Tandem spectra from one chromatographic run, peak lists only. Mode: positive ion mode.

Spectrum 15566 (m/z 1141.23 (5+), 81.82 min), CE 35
| m/z | rel. int. |
|---|---|
| 1093.6995 | 51 |
| 1895.1785 | 45 |
| 1903.1838 | 404 |
| 1913.4125 | 48 |
| 1919.2146 | 122 |
| 1922.3119 | 673 |
| 1925.6698 | 95 |
| 1937.7883 | 75 |
| 1942.8983 | 31 |
| 1950.2867 | 821 |
| 1955.8632 | 53 |
| 1966.0330 | 38 |
| 1967.0364 | 68 |
| 1969.3217 | 113 |
| 1972.4574 | 337 |
| 1975.9406 | 148 |
| 1978.7322 | 39 |
| 1980.4303 | 274 |
| 1981.3920 | 999 |
| 1992.1580 | 122 |
| 1996.9070 | 124 |
| 1999.5251 | 79 |

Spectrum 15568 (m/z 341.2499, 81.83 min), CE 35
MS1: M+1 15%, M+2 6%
| m/z | rel. int. |
|---|---|
| 247.1949 | 64 |
| 323.3623 | 999 |

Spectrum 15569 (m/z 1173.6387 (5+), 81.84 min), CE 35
| m/z | rel. int. |
|---|---|
| 1151.8711 | 102 |
| 1155.1643 | 116 |
| 1802.7155 | 102 |
| 1850.9691 | 96 |
| 1858.0717 | 99 |
| 1908.1381 | 314 |
| 1916.7771 | 108 |
| 1920.8474 | 745 |
| 1922.2805 | 147 |
| 1925.7753 | 999 |
| 1930.8894 | 100 |
| 1931.5719 | 131 |
| 1950.4182 | 384 |
| 1959.7698 | 428 |
| 1960.6804 | 582 |
| 1977.9127 | 730 |
| 1980.3727 | 235 |
| 1982.1511 | 429 |
| 1983.6283 | 148 |
| 1989.8689 | 345 |
| 1998.1290 | 320 |
| 1998.8944 | 99 |

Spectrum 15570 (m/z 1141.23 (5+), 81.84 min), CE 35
| m/z | rel. int. |
|---|---|
| 1122.9718 | 48 |
| 1366.7906 | 33 |
| 1849.0267 | 299 |
| 1890.6760 | 80 |
| 1934.8918 | 32 |
| 1949.2955 | 31 |
| 1951.2657 | 45 |
| 1958.3644 | 39 |
| 1962.5536 | 999 |
| 1965.1649 | 123 |
| 1965.9247 | 72 |
| 1969.4474 | 63 |
| 1974.7820 | 117 |
| 1982.7723 | 62 |
| 1987.8097 | 61 |
| 1990.8248 | 99 |
| 1994.4515 | 323 |
| 1995.5198 | 368 |
| 1996.9728 | 37 |
| 1999.7430 | 228 |

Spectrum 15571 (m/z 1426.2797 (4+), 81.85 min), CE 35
| m/z | rel. int. |
|---|---|
| 1894.8278 | 69 |
| 1931.0765 | 105 |
| 1934.9325 | 30 |
| 1949.7258 | 99 |
| 1951.3220 | 50 |
| 1953.7848 | 110 |
| 1955.9474 | 146 |
| 1962.2146 | 32 |
| 1978.5746 | 35 |
| 1987.8572 | 999 |
| 1992.0050 | 121 |
| 1992.9987 | 177 |

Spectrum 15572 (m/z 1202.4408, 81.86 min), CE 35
| m/z | rel. int. |
|---|---|
| 936.8658 | 952 |
| 964.2336 | 999 |
| 988.3047 | 959 |
| 1076.1736 | 947 |
| 1159.7617 | 788 |

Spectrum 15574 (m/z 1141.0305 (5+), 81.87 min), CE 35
| m/z | rel. int. |
|---|---|
| 1239.0338 | 43 |
| 1877.3387 | 42 |
| 1913.0038 | 92 |
| 1920.3621 | 42 |
| 1927.4451 | 561 |
| 1935.4716 | 44 |
| 1943.9037 | 999 |
| 1951.7877 | 73 |
| 1953.5197 | 53 |
| 1954.3459 | 120 |
| 1962.1388 | 48 |
| 1964.2848 | 59 |
| 1968.4657 | 252 |
| 1973.1837 | 629 |
| 1981.7522 | 43 |
| 1982.3969 | 415 |
| 1986.7454 | 75 |
| 1988.1691 | 93 |
| 1989.2797 | 72 |
| 1991.0535 | 170 |
| 1996.6683 | 57 |
| 1999.0784 | 97 |

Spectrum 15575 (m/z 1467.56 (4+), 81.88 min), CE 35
| m/z | rel. int. |
|---|---|
| 1910.6433 | 133 |
| 1911.5419 | 164 |
| 1920.2620 | 146 |
| 1921.5543 | 74 |
| 1955.2375 | 140 |
| 1957.5428 | 71 |
| 1958.8524 | 109 |
| 1962.2462 | 85 |
| 1964.2577 | 534 |
| 1971.0844 | 430 |
| 1971.7660 | 999 |
| 1972.8180 | 90 |
| 1981.1462 | 67 |
| 1984.1184 | 906 |
| 1985.6288 | 108 |
| 1987.5902 | 76 |
| 1989.6649 | 833 |
| 1992.6840 | 125 |
| 1994.8248 | 667 |
| 1995.7592 | 677 |
| 1998.3547 | 99 |
| 1999.8307 | 184 |

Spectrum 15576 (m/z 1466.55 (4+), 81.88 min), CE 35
| m/z | rel. int. |
|---|---|
| 1828.3206 | 61 |
| 1846.7107 | 61 |
| 1861.9032 | 547 |
| 1872.9669 | 129 |
| 1887.9640 | 420 |
| 1916.7728 | 466 |
| 1924.0364 | 115 |
| 1942.9415 | 851 |
| 1945.7673 | 331 |
| 1951.7395 | 94 |
| 1957.4690 | 352 |
| 1961.2797 | 76 |
| 1962.1482 | 108 |
| 1966.7069 | 378 |
| 1967.9470 | 211 |
| 1972.8246 | 422 |
| 1973.9109 | 117 |
| 1987.0750 | 999 |
| 1993.0353 | 433 |
| 1995.8220 | 120 |
| 1997.6920 | 61 |
| 1999.4469 | 513 |

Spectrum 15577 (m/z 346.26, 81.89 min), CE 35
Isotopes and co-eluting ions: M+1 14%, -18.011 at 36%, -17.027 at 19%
| m/z | rel. int. |
|---|---|
| 136.9689 | 155 |
| 153.1461 | 148 |
| 154.9750 | 162 |
| 180.8031 | 127 |
| 191.2464 | 177 |
| 197.0928 | 135 |
| 211.1624 | 148 |
| 223.0991 | 129 |
| 225.1709 | 153 |
| 237.1620 | 268 |
| 250.8885 | 183 |
| 269.3170 | 127 |
| 275.1022 | 363 |
| 279.3200 | 345 |
| 285.8445 | 146 |
| 293.2175 | 537 |
| 297.2056 | 173 |
| 310.3866 | 380 |
| 311.1614 | 296 |
| 315.0692 | 132 |
| 328.0396 | 962 |
| 329.1729 | 999 |

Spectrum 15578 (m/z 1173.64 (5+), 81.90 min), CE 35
| m/z | rel. int. |
|---|---|
| 1406.9955 | 61 |
| 1830.2767 | 78 |
| 1853.2809 | 467 |
| 1872.5145 | 89 |
| 1886.8738 | 53 |
| 1898.8407 | 40 |
| 1914.7727 | 44 |
| 1930.9095 | 34 |
| 1932.7170 | 64 |
| 1933.8527 | 96 |
| 1940.8815 | 56 |
| 1959.1273 | 59 |
| 1961.8635 | 249 |
| 1965.3368 | 55 |
| 1972.5481 | 61 |
| 1985.4176 | 923 |
| 1986.5558 | 280 |
| 1988.5131 | 999 |
| 1990.0416 | 65 |
| 1999.0089 | 40 |

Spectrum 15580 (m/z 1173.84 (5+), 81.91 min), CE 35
| m/z | rel. int. |
|---|---|
| 1022.4541 | 144 |
| 1125.9316 | 138 |
| 1155.5266 | 162 |
| 1407.4784 | 150 |
| 1797.4435 | 119 |
| 1853.3622 | 143 |
| 1916.3167 | 108 |
| 1923.0963 | 75 |
| 1930.8707 | 113 |
| 1933.2942 | 249 |
| 1941.6793 | 355 |
| 1946.1361 | 296 |
| 1963.1967 | 463 |
| 1963.9210 | 295 |
| 1966.4637 | 135 |
| 1973.3258 | 159 |
| 1974.6669 | 570 |
| 1981.9387 | 999 |
| 1991.1610 | 207 |
| 1994.6350 | 217 |
| 1998.3621 | 460 |
| 1999.1124 | 145 |

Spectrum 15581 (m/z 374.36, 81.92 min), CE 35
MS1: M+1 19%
| m/z | rel. int. |
|---|---|
| 122.1090 | 61 |
| 294.3045 | 31 |
| 326.3606 | 999 |
| 338.3929 | 84 |

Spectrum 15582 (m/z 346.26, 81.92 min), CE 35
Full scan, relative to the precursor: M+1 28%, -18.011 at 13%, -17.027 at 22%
| m/z | rel. int. |
|---|---|
| 134.9721 | 95 |
| 179.1953 | 99 |
| 182.8446 | 117 |
| 191.1015 | 72 |
| 192.9904 | 90 |
| 195.1893 | 69 |
| 204.9875 | 67 |
| 237.2675 | 111 |
| 239.1320 | 69 |
| 243.2097 | 79 |
| 253.1565 | 173 |
| 275.2310 | 418 |
| 279.3155 | 142 |
| 293.2001 | 433 |
| 297.1499 | 209 |
| 310.2479 | 394 |
| 310.9619 | 105 |
| 315.0372 | 82 |
| 328.1498 | 999 |
| 329.0294 | 451 |
| 332.2372 | 68 |
| 337.3497 | 149 |

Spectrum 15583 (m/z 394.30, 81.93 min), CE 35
| m/z | rel. int. |
|---|---|
| 198.8901 | 174 |
| 204.2475 | 193 |
| 230.9562 | 125 |
| 234.9501 | 117 |
| 238.9949 | 255 |
| 268.0529 | 109 |
| 271.0190 | 323 |
| 295.0624 | 246 |
| 297.8402 | 323 |
| 306.2766 | 209 |
| 323.2129 | 371 |
| 329.0073 | 516 |
| 330.2431 | 185 |
| 338.3466 | 159 |
| 341.2410 | 856 |
| 345.6637 | 170 |
| 348.9896 | 133 |
| 364.2585 | 425 |
| 366.8222 | 215 |
| 376.3860 | 999 |
| 377.3576 | 552 |
| 385.9277 | 480 |

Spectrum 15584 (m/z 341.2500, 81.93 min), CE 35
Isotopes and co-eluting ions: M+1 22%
| m/z | rel. int. |
|---|---|
| 294.1021 | 46 |
| 307.2377 | 79 |
| 325.2073 | 999 |

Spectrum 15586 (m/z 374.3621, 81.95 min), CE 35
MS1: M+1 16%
| m/z | rel. int. |
|---|---|
| 121.9446 | 38 |
| 170.9773 | 39 |
| 284.0687 | 63 |
| 326.3817 | 999 |
| 339.3846 | 38 |
| 356.3852 | 394 |
| 357.1119 | 116 |

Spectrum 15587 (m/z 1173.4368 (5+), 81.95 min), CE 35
| m/z | rel. int. |
|---|---|
| 1155.4891 | 236 |
| 1251.1388 | 326 |
| 1307.4121 | 286 |
| 1407.4911 | 244 |
| 1845.8051 | 372 |
| 1853.5973 | 250 |
| 1863.0961 | 713 |
| 1919.8763 | 684 |
| 1922.1366 | 247 |
| 1934.8915 | 394 |
| 1956.1049 | 267 |
| 1958.0475 | 376 |
| 1960.2218 | 298 |
| 1964.6516 | 999 |
| 1971.4921 | 300 |
| 1975.3485 | 629 |
| 1979.8922 | 418 |
| 1989.3962 | 203 |
| 1990.1556 | 230 |
| 1994.1809 | 426 |
| 1995.0671 | 203 |
| 1998.1722 | 371 |

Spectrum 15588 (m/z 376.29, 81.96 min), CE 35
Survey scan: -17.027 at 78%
| m/z | rel. int. |
|---|---|
| 123.0283 | 83 |
| 125.0521 | 65 |
| 183.2274 | 100 |
| 196.8025 | 47 |
| 207.0246 | 49 |
| 220.9029 | 45 |
| 237.8641 | 72 |
| 250.1754 | 40 |
| 254.8203 | 142 |
| 267.1917 | 41 |
| 284.2720 | 75 |
| 286.0956 | 54 |
| 304.3197 | 41 |
| 314.8469 | 135 |
| 326.7870 | 333 |
| 334.3298 | 57 |
| 339.6605 | 93 |
| 341.3312 | 999 |
| 342.0822 | 60 |
| 357.3246 | 966 |
| 358.2787 | 435 |
| 358.9555 | 531 |

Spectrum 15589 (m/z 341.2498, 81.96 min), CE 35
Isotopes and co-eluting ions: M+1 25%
| m/z | rel. int. |
|---|---|
| 294.1448 | 56 |
| 307.1532 | 76 |
| 325.2166 | 999 |

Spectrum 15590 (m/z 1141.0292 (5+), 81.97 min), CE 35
| m/z | rel. int. |
|---|---|
| 1060.7911 | 53 |
| 1123.0505 | 105 |
| 1124.3243 | 44 |
| 1367.0524 | 140 |
| 1897.6125 | 126 |
| 1904.8717 | 225 |
| 1913.2922 | 39 |
| 1930.8514 | 56 |
| 1932.0475 | 166 |
| 1933.6072 | 95 |
| 1939.4519 | 457 |
| 1941.8676 | 45 |
| 1949.4509 | 78 |
| 1950.7794 | 122 |
| 1971.4158 | 84 |
| 1974.6959 | 120 |
| 1976.9391 | 984 |
| 1983.1345 | 999 |
| 1985.9152 | 47 |
| 1987.7128 | 58 |
| 1997.5045 | 430 |
| 1999.6766 | 65 |

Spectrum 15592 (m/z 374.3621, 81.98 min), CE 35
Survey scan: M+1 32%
| m/z | rel. int. |
|---|---|
| 326.3905 | 999 |
| 356.4410 | 577 |

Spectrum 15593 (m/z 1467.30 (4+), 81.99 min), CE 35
| m/z | rel. int. |
|---|---|
| 1819.4885 | 189 |
| 1840.5300 | 283 |
| 1890.4760 | 74 |
| 1900.2361 | 119 |
| 1905.1964 | 284 |
| 1912.3962 | 112 |
| 1935.0559 | 165 |
| 1935.9628 | 435 |
| 1940.7623 | 145 |
| 1941.8756 | 74 |
| 1950.6866 | 59 |
| 1952.6721 | 691 |
| 1958.5499 | 76 |
| 1966.2882 | 999 |
| 1967.3392 | 235 |
| 1985.5803 | 106 |
| 1987.4196 | 135 |
| 1990.5509 | 222 |
| 1991.9949 | 105 |
| 1993.0455 | 118 |
| 1996.9764 | 203 |
| 1999.7284 | 543 |

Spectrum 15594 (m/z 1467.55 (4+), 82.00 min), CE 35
| m/z | rel. int. |
|---|---|
| 1212.6243 | 98 |
| 1432.6854 | 140 |
| 1768.7516 | 241 |
| 1865.6873 | 92 |
| 1884.8474 | 130 |
| 1903.3317 | 142 |
| 1904.4034 | 151 |
| 1928.8405 | 83 |
| 1932.3873 | 314 |
| 1935.7917 | 177 |
| 1938.4709 | 103 |
| 1939.6178 | 120 |
| 1941.0081 | 132 |
| 1952.7694 | 105 |
| 1953.4861 | 246 |
| 1959.6327 | 117 |
| 1961.1625 | 125 |
| 1966.0164 | 458 |
| 1971.8192 | 636 |
| 1977.5338 | 87 |
| 1982.4257 | 148 |
| 1993.8346 | 999 |

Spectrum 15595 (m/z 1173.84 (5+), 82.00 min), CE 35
| m/z | rel. int. |
|---|---|
| 1155.3091 | 309 |
| 1279.3992 | 108 |
| 1353.8431 | 80 |
| 1444.3710 | 85 |
| 1739.4803 | 90 |
| 1827.6920 | 90 |
| 1889.5906 | 227 |
| 1900.0443 | 350 |
| 1921.4196 | 407 |
| 1950.4885 | 694 |
| 1952.5057 | 270 |
| 1955.2545 | 999 |
| 1960.4918 | 122 |
| 1965.8357 | 105 |
| 1967.3239 | 283 |
| 1967.9954 | 155 |
| 1974.3049 | 727 |
| 1978.5231 | 440 |
| 1993.9446 | 591 |
| 1995.9622 | 174 |
| 1997.9498 | 818 |
| 1999.9142 | 163 |

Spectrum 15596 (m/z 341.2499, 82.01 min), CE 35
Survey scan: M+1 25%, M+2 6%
| m/z | rel. int. |
|---|---|
| 294.1857 | 40 |
| 307.2620 | 69 |
| 325.2532 | 999 |

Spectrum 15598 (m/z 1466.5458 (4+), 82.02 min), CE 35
| m/z | rel. int. |
|---|---|
| 1648.0927 | 160 |
| 1825.3883 | 999 |
| 1826.2555 | 215 |
| 1853.4885 | 286 |
| 1878.3000 | 201 |
| 1890.1790 | 266 |
| 1892.0123 | 668 |
| 1907.9679 | 226 |
| 1916.2667 | 176 |
| 1919.8561 | 202 |
| 1937.2360 | 389 |
| 1957.2218 | 634 |
| 1960.5916 | 450 |
| 1967.0114 | 886 |
| 1974.7255 | 242 |
| 1983.5671 | 356 |
| 1986.8385 | 981 |
| 1988.0519 | 247 |
| 1990.8290 | 420 |
| 1993.7566 | 162 |
| 1994.9108 | 301 |
| 1999.5510 | 213 |

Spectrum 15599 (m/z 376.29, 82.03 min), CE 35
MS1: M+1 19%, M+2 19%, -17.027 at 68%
| m/z | rel. int. |
|---|---|
| 226.2603 | 39 |
| 295.3697 | 37 |
| 326.3758 | 41 |
| 327.3571 | 999 |
| 335.1731 | 36 |
| 339.6552 | 48 |
| 341.2173 | 335 |
| 347.9221 | 54 |
| 357.4265 | 633 |
| 359.3922 | 35 |

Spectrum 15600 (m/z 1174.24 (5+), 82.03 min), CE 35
| m/z | rel. int. |
|---|---|
| 1155.9124 | 959 |
| 1279.7703 | 364 |
| 1303.4989 | 220 |
| 1354.1726 | 328 |
| 1407.7323 | 795 |
| 1777.1340 | 223 |
| 1866.2245 | 595 |
| 1873.0114 | 296 |
| 1892.2161 | 991 |
| 1898.9719 | 240 |
| 1903.1799 | 207 |
| 1929.6038 | 477 |
| 1942.5188 | 867 |
| 1943.9886 | 339 |
| 1960.4869 | 583 |
| 1969.4537 | 787 |
| 1971.6769 | 383 |
| 1973.2366 | 999 |
| 1977.9752 | 204 |
| 1978.8507 | 310 |
| 1979.7343 | 253 |
| 1988.5881 | 371 |

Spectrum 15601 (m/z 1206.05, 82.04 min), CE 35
| m/z | rel. int. |
|---|---|
| 809.5057 | 65 |
| 882.1539 | 132 |
| 901.5642 | 451 |
| 979.6404 | 396 |
| 982.1965 | 277 |
| 1060.6432 | 117 |
| 1062.1283 | 999 |
| 1068.4722 | 348 |
| 1073.8464 | 579 |
| 1187.8567 | 79 |
| 1189.2854 | 113 |

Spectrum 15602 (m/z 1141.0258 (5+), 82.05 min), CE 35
| m/z | rel. int. |
|---|---|
| 1093.7515 | 48 |
| 1123.1796 | 50 |
| 1313.6857 | 46 |
| 1873.8167 | 37 |
| 1897.2008 | 47 |
| 1923.4241 | 38 |
| 1925.9789 | 305 |
| 1927.5481 | 47 |
| 1931.8676 | 187 |
| 1947.7068 | 48 |
| 1951.7728 | 143 |
| 1953.3845 | 136 |
| 1955.8436 | 102 |
| 1957.4994 | 52 |
| 1962.9592 | 64 |
| 1966.1273 | 54 |
| 1967.9475 | 74 |
| 1970.3749 | 169 |
| 1977.7999 | 188 |
| 1992.8182 | 57 |
| 1996.6737 | 47 |
| 1999.5480 | 999 |

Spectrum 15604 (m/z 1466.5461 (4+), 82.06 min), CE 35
| m/z | rel. int. |
|---|---|
| 1303.7109 | 52 |
| 1422.0883 | 63 |
| 1841.1965 | 170 |
| 1868.7399 | 52 |
| 1879.1722 | 133 |
| 1909.4513 | 52 |
| 1926.1432 | 344 |
| 1939.1283 | 215 |
| 1944.5128 | 219 |
| 1951.3177 | 46 |
| 1955.4880 | 999 |
| 1956.3583 | 204 |
| 1957.5475 | 51 |
| 1960.6785 | 186 |
| 1962.6840 | 71 |
| 1963.3402 | 186 |
| 1967.9252 | 118 |
| 1970.7885 | 195 |
| 1982.8113 | 57 |
| 1985.8109 | 76 |
| 1993.1433 | 51 |
| 1996.8484 | 192 |

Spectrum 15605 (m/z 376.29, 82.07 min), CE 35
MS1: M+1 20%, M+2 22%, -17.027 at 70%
| m/z | rel. int. |
|---|---|
| 121.9631 | 67 |
| 195.1082 | 30 |
| 326.2807 | 31 |
| 327.3444 | 999 |
| 328.3624 | 181 |
| 332.2804 | 32 |
| 339.7179 | 90 |
| 341.1607 | 168 |
| 357.4209 | 543 |
| 358.4228 | 100 |
| 359.2176 | 55 |

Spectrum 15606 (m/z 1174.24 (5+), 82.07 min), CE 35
| m/z | rel. int. |
|---|---|
| 1022.4860 | 145 |
| 1155.7054 | 999 |
| 1156.3669 | 249 |
| 1279.6343 | 156 |
| 1307.9893 | 262 |
| 1326.4690 | 106 |
| 1382.6904 | 137 |
| 1403.2030 | 131 |
| 1407.5621 | 765 |
| 1662.2545 | 145 |
| 1867.8937 | 373 |
| 1892.4968 | 158 |
| 1900.1923 | 196 |
| 1913.5779 | 111 |
| 1944.5975 | 510 |
| 1956.7264 | 599 |
| 1961.4846 | 186 |
| 1985.8021 | 101 |
| 1994.1088 | 355 |
| 1996.0406 | 219 |
| 1998.7667 | 141 |
| 1999.8831 | 564 |

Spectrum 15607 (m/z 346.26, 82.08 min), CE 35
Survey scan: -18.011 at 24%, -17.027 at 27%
| m/z | rel. int. |
|---|---|
| 126.8674 | 54 |
| 164.9684 | 138 |
| 181.1452 | 91 |
| 183.1785 | 58 |
| 194.9932 | 83 |
| 196.8847 | 90 |
| 200.0898 | 115 |
| 209.2677 | 123 |
| 211.1344 | 100 |
| 223.1895 | 93 |
| 233.2555 | 76 |
| 235.1564 | 283 |
| 237.1396 | 77 |
| 241.2046 | 60 |
| 242.1971 | 52 |
| 251.1702 | 94 |
| 253.2629 | 131 |
| 269.1530 | 121 |
| 279.3179 | 273 |
| 305.0994 | 171 |
| 328.1289 | 999 |
| 329.1552 | 403 |

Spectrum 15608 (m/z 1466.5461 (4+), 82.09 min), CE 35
| m/z | rel. int. |
|---|---|
| 1908.6926 | 32 |
| 1938.4252 | 49 |
| 1950.4056 | 122 |
| 1962.3967 | 93 |
| 1964.7816 | 33 |
| 1966.6115 | 393 |
| 1967.2750 | 48 |
| 1969.9115 | 39 |
| 1970.6432 | 180 |
| 1971.6495 | 209 |
| 1974.8734 | 230 |
| 1976.6498 | 153 |
| 1983.4963 | 418 |
| 1990.9916 | 82 |
| 1992.8619 | 66 |
| 1995.8600 | 999 |

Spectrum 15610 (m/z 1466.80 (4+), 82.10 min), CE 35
| m/z | rel. int. |
|---|---|
| 1860.3107 | 38 |
| 1932.0729 | 516 |
| 1937.7518 | 421 |
| 1944.9557 | 39 |
| 1945.7128 | 211 |
| 1948.2650 | 40 |
| 1951.3528 | 86 |
| 1967.1195 | 111 |
| 1974.9773 | 83 |
| 1977.7225 | 52 |
| 1979.9290 | 999 |
| 1980.9379 | 54 |
| 1985.6516 | 241 |
| 1994.4099 | 274 |
| 1995.1726 | 94 |
| 1997.1439 | 31 |
| 1998.1178 | 34 |
| 1999.3562 | 123 |

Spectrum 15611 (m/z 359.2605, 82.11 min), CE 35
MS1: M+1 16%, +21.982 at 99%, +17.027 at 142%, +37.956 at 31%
| m/z | rel. int. |
|---|---|
| 251.2184 | 154 |
| 265.2687 | 81 |
| 323.2169 | 54 |
| 341.2659 | 999 |

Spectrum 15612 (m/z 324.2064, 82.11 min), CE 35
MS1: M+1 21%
| m/z | rel. int. |
|---|---|
| 212.0989 | 32 |
| 268.2213 | 999 |

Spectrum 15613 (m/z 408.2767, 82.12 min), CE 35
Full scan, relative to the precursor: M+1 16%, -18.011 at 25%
| m/z | rel. int. |
|---|---|
| 136.0943 | 75 |
| 142.8611 | 62 |
| 173.1057 | 105 |
| 217.1239 | 67 |
| 241.2173 | 94 |
| 313.3492 | 84 |
| 314.2094 | 135 |
| 319.1091 | 66 |
| 320.1552 | 93 |
| 323.2110 | 310 |
| 334.1365 | 188 |
| 341.3023 | 225 |
| 348.9187 | 68 |
| 351.1182 | 73 |
| 358.9540 | 78 |
| 360.9041 | 71 |
| 362.4011 | 77 |
| 372.3295 | 137 |
| 373.2832 | 96 |
| 390.3244 | 999 |
| 391.2855 | 152 |
| 399.2282 | 246 |

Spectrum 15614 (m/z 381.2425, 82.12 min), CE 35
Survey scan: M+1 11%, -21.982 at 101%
| m/z | rel. int. |
|---|---|
| 200.0417 | 36 |
| 228.9592 | 44 |
| 241.0122 | 43 |
| 290.8269 | 108 |
| 293.1247 | 63 |
| 323.0363 | 48 |
| 335.0971 | 68 |
| 345.2283 | 31 |
| 363.2734 | 999 |
| 364.3792 | 51 |

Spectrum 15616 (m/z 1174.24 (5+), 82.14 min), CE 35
| m/z | rel. int. |
|---|---|
| 1126.5244 | 75 |
| 1136.4036 | 43 |
| 1152.1577 | 37 |
| 1155.9115 | 121 |
| 1278.9662 | 36 |
| 1307.9719 | 48 |
| 1407.6337 | 199 |
| 1440.1379 | 46 |
| 1836.4548 | 158 |
| 1839.7103 | 43 |
| 1921.5057 | 77 |
| 1928.8480 | 44 |
| 1959.2683 | 60 |
| 1960.2947 | 37 |
| 1969.5067 | 536 |
| 1972.2186 | 102 |
| 1979.6725 | 273 |
| 1984.5023 | 35 |
| 1986.9459 | 999 |
| 1994.4393 | 41 |
| 1996.2394 | 84 |
| 1999.6241 | 62 |

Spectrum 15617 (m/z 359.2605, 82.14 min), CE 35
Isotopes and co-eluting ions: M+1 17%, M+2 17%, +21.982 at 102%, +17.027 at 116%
| m/z | rel. int. |
|---|---|
| 251.3041 | 140 |
| 265.3255 | 95 |
| 323.3472 | 46 |
| 341.2415 | 999 |

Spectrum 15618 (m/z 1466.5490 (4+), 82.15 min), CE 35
| m/z | rel. int. |
|---|---|
| 1675.9508 | 35 |
| 1862.0668 | 102 |
| 1887.9764 | 36 |
| 1905.6088 | 69 |
| 1918.2424 | 112 |
| 1919.2507 | 165 |
| 1927.7546 | 147 |
| 1935.4427 | 999 |
| 1946.8553 | 38 |
| 1948.7589 | 341 |
| 1959.3947 | 225 |
| 1961.6952 | 82 |
| 1963.6061 | 38 |
| 1972.6248 | 251 |
| 1980.6085 | 385 |
| 1981.6027 | 62 |
| 1982.4625 | 68 |
| 1999.8376 | 176 |

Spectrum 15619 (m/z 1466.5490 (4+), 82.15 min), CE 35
| m/z | rel. int. |
|---|---|
| 1836.2960 | 46 |
| 1894.8571 | 78 |
| 1906.0085 | 125 |
| 1924.9036 | 48 |
| 1929.8904 | 49 |
| 1935.6146 | 54 |
| 1960.7566 | 109 |
| 1971.4032 | 91 |
| 1972.0480 | 97 |
| 1977.3591 | 999 |
| 1984.0619 | 32 |
| 1984.9329 | 34 |
| 1986.0769 | 34 |
| 1988.8728 | 122 |
| 1990.4407 | 51 |
| 1991.5563 | 421 |
| 1992.2335 | 276 |
| 1996.3575 | 459 |

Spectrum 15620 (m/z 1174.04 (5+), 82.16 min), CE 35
| m/z | rel. int. |
|---|---|
| 960.2865 | 117 |
| 1126.0616 | 241 |
| 1152.0099 | 110 |
| 1155.4148 | 352 |
| 1156.1565 | 198 |
| 1251.2882 | 123 |
| 1307.7200 | 147 |
| 1346.5598 | 127 |
| 1407.4362 | 545 |
| 1801.9310 | 185 |
| 1840.5746 | 686 |
| 1865.5275 | 139 |
| 1889.8314 | 147 |
| 1964.8909 | 145 |
| 1976.0963 | 114 |
| 1983.9836 | 146 |
| 1984.6344 | 307 |
| 1990.1525 | 201 |
| 1992.8253 | 591 |
| 1995.0837 | 117 |
| 1996.7560 | 999 |
| 1998.4958 | 290 |

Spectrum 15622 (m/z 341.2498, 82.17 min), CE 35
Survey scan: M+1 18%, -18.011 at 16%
| m/z | rel. int. |
|---|---|
| 121.0441 | 51 |
| 323.2678 | 999 |

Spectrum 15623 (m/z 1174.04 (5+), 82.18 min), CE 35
| m/z | rel. int. |
|---|---|
| 954.6901 | 67 |
| 966.6255 | 49 |
| 1126.1228 | 270 |
| 1155.5105 | 100 |
| 1279.3635 | 68 |
| 1347.0361 | 54 |
| 1406.9801 | 79 |
| 1407.6964 | 120 |
| 1790.9846 | 101 |
| 1872.6718 | 126 |
| 1931.9789 | 103 |
| 1935.7047 | 66 |
| 1949.9745 | 73 |
| 1962.1301 | 179 |
| 1974.4523 | 89 |
| 1977.0707 | 999 |
| 1983.4929 | 73 |
| 1985.0472 | 96 |
| 1986.1080 | 255 |
| 1990.8337 | 81 |
| 1992.6007 | 83 |
| 1997.9681 | 147 |

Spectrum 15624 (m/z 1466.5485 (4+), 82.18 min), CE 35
| m/z | rel. int. |
|---|---|
| 1889.9376 | 42 |
| 1890.7250 | 194 |
| 1896.2366 | 82 |
| 1906.0974 | 63 |
| 1916.7039 | 299 |
| 1941.1991 | 95 |
| 1945.6936 | 49 |
| 1952.8562 | 47 |
| 1958.0299 | 64 |
| 1964.2509 | 289 |
| 1966.0050 | 63 |
| 1966.9573 | 120 |
| 1975.4401 | 999 |
| 1976.8871 | 37 |
| 1982.1654 | 64 |
| 1983.1711 | 105 |
| 1984.4919 | 511 |
| 1985.6085 | 209 |
| 1987.4636 | 552 |
| 1989.3826 | 377 |
| 1995.4041 | 115 |
| 1998.1204 | 43 |

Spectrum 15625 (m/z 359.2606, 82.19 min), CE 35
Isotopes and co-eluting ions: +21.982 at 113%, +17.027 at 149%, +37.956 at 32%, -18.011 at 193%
| m/z | rel. int. |
|---|---|
| 214.8017 | 34 |
| 245.2764 | 36 |
| 269.0259 | 46 |
| 323.2976 | 41 |
| 341.2128 | 999 |

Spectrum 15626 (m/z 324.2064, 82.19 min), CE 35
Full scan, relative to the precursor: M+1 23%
| m/z | rel. int. |
|---|---|
| 268.1275 | 999 |

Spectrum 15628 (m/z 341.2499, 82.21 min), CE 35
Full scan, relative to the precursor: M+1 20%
| m/z | rel. int. |
|---|---|
| 247.2767 | 41 |
| 323.3591 | 999 |

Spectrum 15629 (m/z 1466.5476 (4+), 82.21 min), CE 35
| m/z | rel. int. |
|---|---|
| 1757.9222 | 98 |
| 1797.4420 | 170 |
| 1830.0914 | 103 |
| 1850.6398 | 91 |
| 1927.6639 | 201 |
| 1933.9382 | 101 |
| 1934.7698 | 178 |
| 1945.0837 | 158 |
| 1948.3591 | 504 |
| 1950.7708 | 495 |
| 1951.6161 | 136 |
| 1955.8077 | 574 |
| 1956.8772 | 86 |
| 1962.2562 | 705 |
| 1965.3451 | 503 |
| 1966.3236 | 230 |
| 1978.0807 | 80 |
| 1980.1510 | 117 |
| 1982.9080 | 999 |
| 1986.8314 | 145 |
| 1988.6949 | 193 |
| 1995.1029 | 319 |

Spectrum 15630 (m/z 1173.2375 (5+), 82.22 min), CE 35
| m/z | rel. int. |
|---|---|
| 1122.4971 | 53 |
| 1155.7209 | 402 |
| 1279.2505 | 77 |
| 1307.7733 | 155 |
| 1382.3761 | 75 |
| 1402.9751 | 53 |
| 1407.3750 | 130 |
| 1823.3347 | 58 |
| 1911.4840 | 126 |
| 1923.3712 | 156 |
| 1932.9739 | 51 |
| 1941.2950 | 211 |
| 1946.7664 | 59 |
| 1955.5472 | 236 |
| 1960.4587 | 195 |
| 1961.2516 | 262 |
| 1969.0658 | 135 |
| 1972.3126 | 50 |
| 1985.3029 | 51 |
| 1987.2909 | 93 |
| 1988.8068 | 727 |
| 1990.8541 | 999 |

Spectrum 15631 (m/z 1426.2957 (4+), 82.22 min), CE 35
| m/z | rel. int. |
|---|---|
| 1792.3026 | 101 |
| 1868.7908 | 147 |
| 1871.2755 | 999 |
| 1886.3219 | 109 |
| 1899.6691 | 176 |
| 1904.6027 | 89 |
| 1940.2771 | 103 |
| 1947.8796 | 70 |
| 1966.4490 | 91 |
| 1968.0985 | 166 |
| 1971.2638 | 215 |
| 1972.7777 | 73 |
| 1975.3995 | 351 |
| 1977.4271 | 462 |
| 1979.0139 | 98 |
| 1986.1935 | 580 |
| 1987.8640 | 270 |
| 1989.5110 | 89 |
| 1990.2859 | 244 |
| 1990.9017 | 92 |
| 1992.6000 | 129 |
| 1995.0315 | 499 |

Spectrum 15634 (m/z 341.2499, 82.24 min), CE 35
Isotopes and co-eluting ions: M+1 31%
| m/z | rel. int. |
|---|---|
| 247.2401 | 45 |
| 323.2789 | 999 |

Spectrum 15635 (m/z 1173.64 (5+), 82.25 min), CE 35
| m/z | rel. int. |
|---|---|
| 1838.1346 | 150 |
| 1874.3873 | 151 |
| 1881.0619 | 118 |
| 1883.4315 | 520 |
| 1890.8446 | 90 |
| 1916.6541 | 449 |
| 1919.7233 | 90 |
| 1931.8073 | 335 |
| 1935.1713 | 119 |
| 1946.2307 | 200 |
| 1965.9283 | 322 |
| 1971.0262 | 222 |
| 1972.5248 | 227 |
| 1975.5085 | 91 |
| 1977.9286 | 203 |
| 1983.0247 | 464 |
| 1983.7161 | 330 |
| 1984.9128 | 999 |
| 1994.2672 | 135 |
| 1995.2274 | 91 |
| 1997.6002 | 291 |
| 1999.8651 | 93 |

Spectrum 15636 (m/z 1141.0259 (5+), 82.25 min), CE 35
| m/z | rel. int. |
|---|---|
| 1366.9641 | 70 |
| 1808.6134 | 51 |
| 1864.2629 | 71 |
| 1882.2253 | 45 |
| 1902.6925 | 181 |
| 1914.1418 | 112 |
| 1920.1010 | 999 |
| 1930.8859 | 37 |
| 1934.4200 | 121 |
| 1941.6013 | 44 |
| 1949.2333 | 79 |
| 1953.5837 | 63 |
| 1956.5402 | 146 |
| 1960.9532 | 208 |
| 1963.5865 | 295 |
| 1971.4978 | 71 |
| 1975.6301 | 151 |
| 1979.7125 | 37 |
| 1985.0260 | 72 |
| 1989.0712 | 43 |
| 1994.4202 | 64 |
| 1996.7908 | 270 |

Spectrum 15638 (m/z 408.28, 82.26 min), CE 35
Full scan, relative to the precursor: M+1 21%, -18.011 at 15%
| m/z | rel. int. |
|---|---|
| 130.9373 | 66 |
| 160.8104 | 81 |
| 209.0526 | 97 |
| 227.0902 | 98 |
| 229.1839 | 87 |
| 236.1932 | 132 |
| 252.1612 | 77 |
| 261.0062 | 80 |
| 265.2820 | 142 |
| 268.8725 | 84 |
| 282.1238 | 153 |
| 300.0501 | 141 |
| 311.3736 | 77 |
| 318.1547 | 59 |
| 341.3232 | 860 |
| 355.2392 | 89 |
| 358.6689 | 236 |
| 366.7711 | 114 |
| 372.9434 | 121 |
| 379.7257 | 160 |
| 390.2346 | 999 |
| 391.2826 | 558 |

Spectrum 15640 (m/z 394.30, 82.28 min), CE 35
| m/z | rel. int. |
|---|---|
| 195.1408 | 92 |
| 215.2172 | 219 |
| 243.2311 | 58 |
| 264.3161 | 89 |
| 277.8872 | 65 |
| 290.3536 | 54 |
| 294.1005 | 113 |
| 316.2588 | 61 |
| 319.0526 | 71 |
| 327.1735 | 109 |
| 334.0948 | 44 |
| 341.2978 | 999 |
| 344.9508 | 82 |
| 345.8110 | 110 |
| 352.3900 | 44 |
| 376.3011 | 576 |

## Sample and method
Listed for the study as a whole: food metagenome, blank sample
Mass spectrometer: LTQ-FT (Thermo Fisher Scientific)
This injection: food: Honey; organism: food metagenome
Title: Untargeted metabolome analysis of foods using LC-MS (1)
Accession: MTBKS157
